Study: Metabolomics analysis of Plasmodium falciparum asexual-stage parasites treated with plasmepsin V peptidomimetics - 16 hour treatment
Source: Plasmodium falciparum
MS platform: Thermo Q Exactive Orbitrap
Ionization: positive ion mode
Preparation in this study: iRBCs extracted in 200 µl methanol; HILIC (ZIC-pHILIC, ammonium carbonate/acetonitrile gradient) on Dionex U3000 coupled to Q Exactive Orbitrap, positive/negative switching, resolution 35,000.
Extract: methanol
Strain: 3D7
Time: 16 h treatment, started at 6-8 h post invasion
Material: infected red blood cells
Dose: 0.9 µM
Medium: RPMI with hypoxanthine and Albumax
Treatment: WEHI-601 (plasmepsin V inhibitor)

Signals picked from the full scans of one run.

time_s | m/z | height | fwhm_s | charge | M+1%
248 | 641.304 | 5.0e5 | 6 | - | -
248 | 623.294 | 4.6e5 | 10 | - | -
248 | 705.220 | 4.6e5 | 15 | - | -
248 | 791.116 | 4.3e5 | 9 | - | -
248 | 676.029 | 4.0e5 | 13 | - | -
248 | 651.522 | 3.9e5 | 10 | - | -
248 | 724.668 | 3.6e5 | 7 | - | -
248 | 697.937 | 3.6e5 | 8 | - | -
249 | 690.434 | 7.8e5 | 9 | - | -
249 | 612.386 | 4.7e5 | 12 | - | -
249 | 680.327 | 4.6e5 | 12 | - | -
249 | 649.510 | 4.3e5 | 16 | - | -
249 | 719.785 | 4.0e5 | 18 | - | -
249 | 618.991 | 3.6e5 | 15 | - | -
250 | 641.104 | 8.1e5 | 7 | - | -
250 | 689.556 | 7.2e5 | 32 | - | -
250 | 684.928 | 5.1e5 | 10 | - | -
250 | 619.091 | 5.1e5 | 4 | - | -
250 | 652.592 | 4.7e5 | 6 | - | -
250 | 652.320 | 4.4e5 | 16 | - | -
250 | 667.121 | 4.3e5 | 10 | - | -
250 | 671.089 | 4.3e5 | 6 | - | -
251 | 814.686 | 4.0e6 | 56 | - | -
251 | 704.576 | 3.6e6 | 44 | - | -
251 | 645.408 | 8.4e5 | 6 | - | -
251 | 667.521 | 6.2e5 | 17 | - | -
251 | 693.834 | 5.8e5 | 12 | - | -
251 | 675.978 | 5.1e5 | 7 | - | -
251 | 631.844 | 4.8e5 | 8 | - | -
251 | 654.510 | 4.6e5 | 3 | - | -
251 | 754.250 | 3.9e5 | 8 | - | -
251 | 790.994 | 3.4e5 | 7 | - | -
252 | 731.605 | 1.2e6 | 48 | - | -
252 | 632.102 | 6.1e5 | 14 | - | -
252 | 675.868 | 5.0e5 | 18 | - | -
252 | 695.326 | 4.9e5 | 12 | - | -
252 | 661.528 | 4.9e5 | 14 | - | -
252 | 693.635 | 4.6e5 | 19 | - | -
252 | 690.655 | 4.5e5 | 9 | - | -
252 | 623.193 | 3.7e5 | 11 | - | -
252 | 700.327 | 6.1e5 | 6 | - | -
252 | 648.319 | 4.0e5 | 18 | - | -
252 | 640.312 | 3.6e5 | 12 | - | -
253 | 676.544 | 6.3e5 | 23 | 1 | 27
253 | 711.545 | 3.8e5 | 9 | - | -
253 | 208.097 | 3.4e5 | 23 | - | -
254 | 703.573 | 8.1e6 | 44 | - | -
254 | 667.320 | 7.1e5 | 19 | - | -
254 | 720.542 | 5.8e5 | 12 | - | -
254 | 644.315 | 4.2e5 | 6 | - | -
254 | 87.400 | 4.1e5 | 15 | - | -
254 | 653.913 | 4.1e5 | 17 | - | -
254 | 648.409 | 4.1e5 | 14 | - | -
254 | 749.357 | 3.8e5 | 9 | - | -
255 | 720.007 | 3.4e5 | 6 | - | -
256 | 785.652 | 9.3e5 | 51 | - | -
256 | 338.341 | 8.2e5 | 56 | 1 | 31
256 | 552.402 | 5.9e5 | 19 | - | -
256 | 730.588 | 5.0e5 | 31 | - | -
256 | 799.666 | 4.1e5 | 40 | - | -
256 | 685.429 | 4.0e5 | 10 | - | -
257 | 732.609 | 5.1e5 | 45 | 1 | 41
258 | 741.714 | 3.8e5 | 19 | - | -
259 | 428.373 | 3.7e6 | 20 | 1 | 34
259 | 546.353 | 1.4e6 | 17 | - | -
259 | 725.557 | 1.1e6 | 37 | 1 | 55
260 | 524.370 | 6.2e6 | 19 | - | -
260 | 426.357 | 4.3e6 | 17 | - | -
260 | 207.159 | 3.0e6 | 13 | 1 | 14
260 | 224.185 | 1.7e6 | 14 | 1 | 19
260 | 414.357 | 5.9e5 | 17 | - | -
260 | 632.100 | 4.7e5 | 7 | - | -
260 | 706.589 | 3.9e5 | 37 | - | -
261 | 424.341 | 8.5e5 | 17 | 1 | 32
261 | 656.412 | 3.9e5 | 6 | - | -
262 | 841.712 | 4.7e5 | 63 | - | -
263 | 522.355 | 2.0e6 | 16 | 1 | 29
263 | 525.374 | 1.9e6 | 17 | 1 | 21
263 | 427.360 | 1.1e6 | 19 | - | -
263 | 194.081 | 6.4e5 | 13 | - | -
263 | 254.102 | 6.0e5 | 10 | - | -
263 | 544.338 | 5.9e5 | 17 | - | -
263 | 654.413 | 3.5e5 | 6 | - | -
264 | 400.341 | 4.4e6 | 17 | 1 | 27
264 | 510.355 | 5.2e5 | 17 | 1 | 40
264 | 547.356 | 3.8e5 | 18 | - | -
265 | 520.339 | 8.4e5 | 17 | 1 | 33
265 | 801.682 | 4.0e5 | 68 | - | -
266 | 480.344 | 5.9e5 | 18 | - | -
266 | 466.328 | 5.1e5 | 16 | - | -
269 | 496.339 | 6.1e6 | 16 | 1 | 30
269 | 816.701 | 2.0e6 | 85 | - | -
269 | 518.321 | 1.2e6 | 17 | 1 | 30
269 | 315.133 | 8.6e5 | 9 | 1 | 22
269 | 482.360 | 3.6e5 | 13 | - | -
270 | 333.144 | 3.6e5 | 10 | 1 | 20
273 | 744.541 | 3.6e5 | 9 | - | -
276 | 837.679 | 8.4e5 | 26 | - | -
277 | 276.727 | 5.6e5 | 8 | 2 | 34
277 | 809.650 | 3.5e5 | 28 | - | -
278 | 340.259 | 2.8e7 | 6 | 2 | 43
278 | 679.510 | 8.4e6 | 6 | 1 | 41
278 | 351.250 | 4.3e6 | 6 | 2 | 43
278 | 815.696 | 4.2e6 | 87 | - | -
278 | 242.102 | 2.5e6 | 6 | 1 | 12
278 | 701.491 | 1.9e6 | 6 | 1 | 47
278 | 172.133 | 1.4e6 | 7 | 1 | 13
278 | 835.666 | 1.2e6 | 30 | 1 | 56
278 | 696.536 | 1.1e6 | 6 | 1 | 37
278 | 256.117 | 8.4e5 | 6 | - | -
278 | 166.086 | 5.8e5 | 30 | - | -
278 | 453.844 | 4.7e5 | 13 | - | -
278 | 331.253 | 4.2e5 | 9 | - | -
278 | 272.112 | 4.0e5 | 5 | - | -
278 | 838.685 | 3.6e5 | 27 | - | -
279 | 453.343 | 4.6e7 | 4 | 1 | 29
279 | 470.369 | 1.0e7 | 4 | 1 | 24
279 | 475.325 | 9.1e6 | 4 | 1 | 27
279 | 787.667 | 1.8e6 | 67 | 1 | 37
279 | 252.144 | 1.4e6 | 5 | - | -
279 | 235.117 | 1.3e6 | 4 | - | -
279 | 257.099 | 1.1e6 | 4 | - | -
279 | 244.118 | 7.5e5 | 5 | - | -
279 | 413.287 | 7.5e5 | 4 | 2 | 44
279 | 599.400 | 7.3e5 | 4 | - | -
279 | 817.706 | 7.2e5 | 65 | - | -
279 | 362.240 | 4.9e5 | 6 | 2 | 43
279 | 240.086 | 4.6e5 | 6 | - | -
279 | 232.118 | 4.2e5 | 4 | - | -
279 | 670.609 | 3.5e5 | 20 | - | -
280 | 227.175 | 2.0e7 | 9 | 1 | 13
280 | 373.233 | 3.7e6 | 4 | 1 | 17
280 | 361.139 | 2.7e6 | 4 | 1 | 28
280 | 217.107 | 1.6e6 | 5 | - | -
280 | 258.096 | 1.4e6 | 4 | - | -
280 | 462.348 | 1.2e6 | 6 | 2 | 61
280 | 300.203 | 1.2e6 | 4 | - | -
280 | 393.165 | 1.1e6 | 4 | - | -
280 | 239.149 | 7.6e5 | 4 | - | -
280 | 198.076 | 7.1e5 | 8 | - | -
280 | 195.122 | 6.9e5 | 22 | 1 | 9
280 | 375.154 | 6.9e5 | 6 | 1 | 24
280 | 256.175 | 5.9e5 | 4 | - | -
280 | 230.102 | 4.7e5 | 8 | - | -
280 | 482.185 | 4.6e5 | 4 | - | -
280 | 261.131 | 3.6e5 | 5 | - | -
280 | 173.081 | 3.5e5 | 4 | - | -
280 | 421.160 | 3.5e5 | 4 | - | -
281 | 234.077 | 1.0e6 | 39 | 1 | 10
281 | 249.157 | 6.6e5 | 8 | 1 | 7
281 | 308.568 | 3.8e5 | 4 | - | -
285 | 349.264 | 1.7e6 | 12 | 2 | 41
288 | 296.918 | 8.2e5 | 176 | - | -
288 | 446.845 | 3.5e5 | 175 | - | -
289 | 649.631 | 4.6e5 | 87 | - | -
290 | 780.549 | 3.7e5 | 11 | - | -
291 | 212.095 | 5.6e6 | 58 | 1 | 9
292 | 274.910 | 1.1e6 | 175 | - | -
292 | 380.874 | 4.6e5 | 167 | - | -
293 | 340.881 | 7.6e5 | 173 | - | -
294 | 369.351 | 7.7e5 | 8 | - | -
294 | 404.388 | 4.3e5 | 5 | 1 | 40
294 | 252.928 | 3.8e5 | 173 | - | -
294 | 166.050 | 3.4e5 | 38 | - | -
295 | 128.953 | 6.3e6 | 176 | - | -
296 | 168.946 | 2.2e6 | 167 | - | -
298 | 171.113 | 4.0e5 | 64 | - | -
300 | 369.351 | 7.6e5 | 10 | 1 | 35
312 | 318.899 | 7.8e5 | 178 | - | -
314 | 174.149 | 8.3e5 | 23 | 1 | 12
315 | 380.900 | 5.5e5 | 176 | - | -
315 | 526.883 | 5.0e5 | 177 | - | -
317 | 234.917 | 1.8e6 | 179 | - | -
422 | 227.175 | 9.6e5 | 13 | 1 | 12
453 | 149.023 | 7.3e5 | 8 | - | -
453 | 195.065 | 3.9e5 | 6 | - | -
454 | 387.248 | 3.7e5 | 5 | 1 | 30
456 | 496.339 | 9.7e5 | 6 | 1 | 19
456 | 581.290 | 5.3e5 | 5 | - | -
456 | 315.133 | 3.8e5 | 5 | - | -
456 | 498.401 | 3.8e5 | 4 | - | -
457 | 453.343 | 3.2e8 | 5 | 1 | 28
457 | 475.325 | 8.6e7 | 4 | 1 | 28
457 | 470.369 | 7.8e7 | 5 | 1 | 29
457 | 113.334 | 1.2e6 | 5 | - | -
457 | 723.472 | 1.1e6 | 5 | 1 | 28
457 | 497.307 | 9.0e5 | 5 | - | -
457 | 100.112 | 5.7e5 | 5 | - | -
458 | 679.509 | 1.2e8 | 5 | 1 | 42
458 | 227.175 | 7.7e7 | 5 | 1 | 12
458 | 701.492 | 7.2e7 | 5 | 1 | 43
458 | 696.536 | 1.8e7 | 5 | 1 | 45
458 | 249.157 | 5.0e6 | 5 | 1 | 15
458 | 247.166 | 2.1e6 | 3 | - | -
458 | 355.063 | 1.2e6 | 4 | - | -
458 | 151.096 | 8.9e5 | 4 | - | -
458 | 785.473 | 8.5e5 | 5 | - | -
459 | 340.259 | 9.5e7 | 5 | 2 | 44
459 | 174.149 | 2.5e7 | 4 | 1 | 9
459 | 351.250 | 1.9e7 | 5 | 2 | 48
459 | 453.844 | 4.0e6 | 5 | - | -
459 | 362.241 | 2.5e6 | 4 | 2 | 29
459 | 464.334 | 1.9e6 | 4 | 2 | 37
459 | 298.096 | 1.9e6 | 4 | - | -
459 | 257.099 | 1.8e6 | 3 | - | -
459 | 841.345 | 5.1e5 | 3 | - | -
459 | 530.281 | 4.5e5 | 3 | - | -
459 | 566.427 | 4.4e5 | 4 | - | -
460 | 615.177 | 1.6e6 | 5 | 1 | 41
460 | 276.728 | 1.1e6 | 7 | - | -
460 | 217.107 | 7.3e5 | 14 | - | -
460 | 252.143 | 7.2e5 | 4 | - | -
460 | 331.254 | 6.5e5 | 6 | 2 | 52
460 | 206.042 | 6.1e5 | 4 | - | -
460 | 230.102 | 3.8e5 | 3 | - | -
460 | 413.790 | 3.6e5 | 3 | - | -
461 | 166.050 | 4.0e5 | 8 | - | -
461 | 669.436 | 3.8e5 | 7 | 2 | 95
471 | 170.081 | 3.4e6 | 10 | 1 | 8
477 | 128.953 | 5.3e6 | 134 | - | -
478 | 168.065 | 4.5e5 | 12 | - | -
485 | 380.900 | 4.7e5 | 114 | - | -
486 | 168.946 | 1.7e6 | 124 | - | -
492 | 446.845 | 3.4e5 | 131 | - | -
495 | 340.881 | 6.7e5 | 122 | 1 | 4
496 | 247.144 | 1.2e7 | 13 | 1 | 15
497 | 188.070 | 9.2e5 | 13 | 1 | 13
511 | 220.118 | 8.8e5 | 16 | 1 | 11
543 | 345.086 | 5.2e5 | 17 | 1 | 21
546 | 136.062 | 5.1e5 | 15 | 1 | 7
547 | 218.138 | 1.7e6 | 15 | 1 | 11
557 | 241.154 | 4.0e6 | 17 | 1 | 12
559 | 130.159 | 1.1e6 | 44 | 1 | 11
560 | 229.154 | 3.1e6 | 15 | 1 | 13
577 | 149.023 | 4.2e5 | 170 | - | -
582 | 166.086 | 4.4e6 | 17 | 1 | 11
582 | 120.081 | 6.5e5 | 17 | 1 | 10
582 | 417.197 | 3.9e5 | 14 | 1 | 20
586 | 224.128 | 7.7e5 | 17 | - | -
586 | 244.111 | 5.8e5 | 15 | - | -
586 | 137.067 | 3.4e5 | 13 | - | -
587 | 276.101 | 1.2e6 | 15 | 1 | 15
592 | 262.164 | 1.1e6 | 16 | 1 | 15
592 | 349.264 | 3.6e5 | 57 | - | -
592 | 119.035 | 3.6e5 | 13 | - | -
593 | 159.028 | 1.0e7 | 17 | 1 | 5
594 | 137.046 | 6.4e7 | 12 | 1 | 6
594 | 295.066 | 3.6e6 | 10 | 1 | 11
594 | 273.084 | 7.5e5 | 9 | 1 | 12
595 | 182.103 | 1.1e6 | 9 | 1 | 8
595 | 138.043 | 9.7e5 | 12 | - | -
595 | 154.072 | 3.5e5 | 9 | - | -
597 | 397.126 | 4.3e5 | 12 | 1 | 17
607 | 144.102 | 6.8e5 | 17 | - | -
611 | 130.050 | 3.9e6 | 14 | 1 | 5
616 | 616.175 | 3.1e6 | 129 | 1 | 37
616 | 154.084 | 9.0e5 | 4 | - | -
616 | 171.113 | 4.3e5 | 318 | - | -
619 | 132.102 | 7.7e6 | 14 | 1 | 7
619 | 86.096 | 7.4e5 | 15 | - | -
620 | 204.123 | 3.1e7 | 14 | 1 | 9
620 | 272.106 | 7.1e5 | 16 | - | -
623 | 370.200 | 3.4e6 | 18 | 1 | 18
623 | 276.101 | 3.6e5 | 13 | - | -
624 | 292.132 | 4.7e5 | 12 | - | -
627 | 239.051 | 8.7e5 | 8 | - | -
628 | 262.091 | 4.0e6 | 19 | 1 | 3
628 | 239.060 | 2.5e6 | 7 | - | -
628 | 239.125 | 1.6e6 | 7 | - | -
628 | 239.145 | 1.4e6 | 21 | - | -
628 | 323.062 | 1.1e6 | 20 | - | -
628 | 389.033 | 4.8e5 | 28 | - | -
628 | 627.131 | 3.6e5 | 14 | - | -
629 | 803.229 | 4.7e5 | 11 | - | -
629 | 781.247 | 4.1e5 | 10 | 1 | 29
630 | 472.175 | 7.1e5 | 20 | 1 | 15
630 | 261.143 | 4.0e5 | 7 | - | -
631 | 477.204 | 4.5e7 | 13 | 1 | 20
631 | 499.186 | 1.9e7 | 14 | 1 | 21
631 | 737.284 | 7.0e6 | 11 | 1 | 35
631 | 521.168 | 1.5e6 | 11 | 1 | 24
631 | 975.381 | 9.0e5 | 11 | 1 | 47
631 | 715.302 | 7.8e5 | 11 | - | -
631 | 99.092 | 7.6e5 | 16 | - | -
631 | 737.785 | 7.1e5 | 6 | 1 | 64
631 | 152.037 | 3.9e5 | 6 | - | -
631 | 88.076 | 3.5e5 | 13 | - | -
631 | 510.178 | 3.5e5 | 9 | - | -
632 | 239.105 | 3.2e8 | 18 | 1 | 9
632 | 261.087 | 4.2e7 | 19 | - | -
632 | 450.193 | 2.0e6 | 18 | 1 | 18
632 | 284.163 | 1.9e6 | 18 | - | -
632 | 543.150 | 1.3e6 | 11 | 1 | 28
632 | 618.234 | 1.1e6 | 8 | 2 | 54
632 | 759.265 | 6.8e5 | 12 | 1 | 46
632 | 277.062 | 4.4e5 | 12 | - | -
632 | 453.845 | 3.7e5 | 5 | - | -
633 | 283.069 | 4.0e6 | 20 | 1 | 10
633 | 263.082 | 1.9e6 | 19 | - | -
638 | 234.077 | 2.5e6 | 54 | - | -
638 | 248.149 | 4.1e5 | 14 | - | -
640 | 86.096 | 7.4e5 | 5 | - | -
642 | 162.076 | 5.2e5 | 13 | - | -
646 | 118.086 | 2.2e7 | 14 | 1 | 6
646 | 86.096 | 1.3e6 | 12 | - | -
647 | 132.102 | 1.1e7 | 14 | 1 | 7
649 | 154.084 | 6.4e5 | 12 | - | -
662 | 340.881 | 3.3e5 | 76 | - | -
669 | 188.128 | 1.7e6 | 16 | 1 | 10
669 | 133.032 | 9.4e5 | 15 | 1 | 6
670 | 150.058 | 7.9e6 | 15 | 1 | 7
671 | 274.910 | 3.7e5 | 80 | - | -
677 | 205.097 | 1.8e6 | 18 | - | -
677 | 188.070 | 5.3e5 | 18 | 1 | 15
683 | 187.108 | 9.1e5 | 17 | 1 | 9
686 | 206.102 | 8.7e5 | 18 | 1 | 7
687 | 205.118 | 4.9e5 | 14 | 1 | 11
689 | 217.118 | 5.3e5 | 21 | 1 | 13
692 | 234.917 | 5.8e5 | 95 | - | -
692 | 246.091 | 3.4e5 | 16 | 1 | 13
695 | 198.124 | 9.6e6 | 17 | 1 | 10
695 | 154.134 | 5.0e5 | 16 | - | -
696 | 168.946 | 4.5e5 | 120 | - | -
701 | 191.102 | 3.8e5 | 15 | - | -
702 | 160.097 | 3.8e5 | 18 | - | -
707 | 204.086 | 1.3e6 | 38 | 1 | 9
707 | 189.123 | 3.5e5 | 17 | 1 | 13
708 | 244.079 | 1.7e6 | 39 | 1 | 9
713 | 130.086 | 2.0e6 | 16 | 1 | 7
716 | 222.097 | 5.4e5 | 38 | - | -
719 | 176.128 | 4.1e5 | 18 | - | -
723 | 203.139 | 1.5e6 | 16 | - | -
725 | 140.068 | 3.8e5 | 11 | - | -
726 | 118.086 | 4.7e6 | 15 | 1 | 6
728 | 172.133 | 1.5e6 | 17 | 1 | 11
736 | 278.116 | 1.2e6 | 17 | 1 | 11
736 | 194.117 | 6.7e5 | 144 | - | -
739 | 327.158 | 4.7e5 | 14 | 1 | 18
740 | 116.070 | 3.4e7 | 15 | 1 | 6
741 | 274.092 | 6.9e5 | 22 | 1 | 17
741 | 138.052 | 3.4e5 | 13 | - | -
742 | 229.154 | 1.2e6 | 17 | - | -
742 | 314.084 | 4.4e5 | 21 | - | -
749 | 262.128 | 3.1e6 | 15 | 1 | 12
749 | 344.090 | 1.9e6 | 14 | 1 | 16
757 | 255.100 | 1.1e6 | 14 | 1 | 10
758 | 160.133 | 5.0e6 | 15 | 1 | 9
759 | 162.112 | 8.1e6 | 16 | 1 | 8
759 | 146.117 | 6.3e6 | 15 | - | -
762 | 147.121 | 5.7e5 | 14 | - | -
764 | 248.027 | 3.5e5 | 18 | 1 | 13
765 | 204.063 | 1.8e6 | 17 | 1 | 11
765 | 226.045 | 5.0e5 | 17 | 1 | 13
766 | 182.081 | 8.3e6 | 17 | 1 | 10
766 | 165.054 | 7.5e5 | 17 | 1 | 9
766 | 163.060 | 6.2e5 | 15 | 1 | 7
766 | 144.102 | 4.4e5 | 17 | - | -
766 | 136.075 | 3.9e5 | 17 | 1 | 9
769 | 220.037 | 5.3e5 | 18 | 1 | 13
784 | 314.084 | 5.6e5 | 15 | 1 | 11
785 | 406.131 | 2.0e6 | 15 | 1 | 16
786 | 384.149 | 9.7e5 | 15 | 1 | 21
786 | 274.092 | 5.0e5 | 15 | 1 | 12
787 | 166.053 | 1.2e6 | 15 | 1 | 5
787 | 422.105 | 1.0e6 | 16 | 1 | 17
799 | 203.052 | 8.3e5 | 48 | - | -
799 | 219.026 | 1.1e6 | 17 | - | -
799 | 198.097 | 5.9e5 | 19 | 1 | 6
799 | 180.086 | 5.0e5 | 18 | - | -
801 | 277.089 | 6.9e5 | 15 | - | -
802 | 293.063 | 1.1e6 | 13 | 1 | 9
802 | 370.051 | 5.8e5 | 14 | 1 | 11
802 | 272.133 | 3.8e5 | 16 | 1 | 12
804 | 559.157 | 6.3e5 | 14 | 1 | 20
805 | 250.051 | 1.2e6 | 30 | 1 | 10
806 | 212.095 | 2.3e7 | 244 | - | -
806 | 348.070 | 7.4e6 | 14 | 1 | 12
806 | 149.023 | 7.9e5 | 113 | - | -
806 | 320.090 | 7.2e5 | 14 | 1 | 12
806 | 358.046 | 5.1e5 | 12 | - | -
807 | 198.123 | 5.2e5 | 13 | 1 | 11
810 | 686.096 | 9.9e5 | 15 | - | -
811 | 542.068 | 1.4e6 | 14 | 1 | 18
812 | 664.115 | 7.2e6 | 14 | 1 | 27
812 | 332.561 | 6.6e6 | 14 | 2 | 23
812 | 213.098 | 1.8e6 | 242 | 1 | 12
815 | 214.091 | 1.0e6 | 240 | - | -
815 | 702.070 | 5.3e5 | 15 | 1 | 29
816 | 214.118 | 1.1e6 | 14 | 1 | 11
819 | 223.039 | 6.2e5 | 14 | - | -
823 | 221.042 | 8.0e6 | 15 | 1 | 7
823 | 205.068 | 6.2e6 | 17 | 1 | 7
823 | 387.146 | 1.3e6 | 14 | - | -
823 | 191.102 | 9.3e5 | 14 | 1 | 10
823 | 228.144 | 5.3e5 | 16 | - | -
826 | 183.086 | 1.3e7 | 18 | 1 | 7
826 | 200.113 | 3.9e6 | 18 | 1 | 7
826 | 165.076 | 3.0e6 | 16 | 1 | 7
826 | 147.065 | 1.3e6 | 17 | 1 | 8
826 | 129.054 | 7.1e5 | 18 | 1 | 9
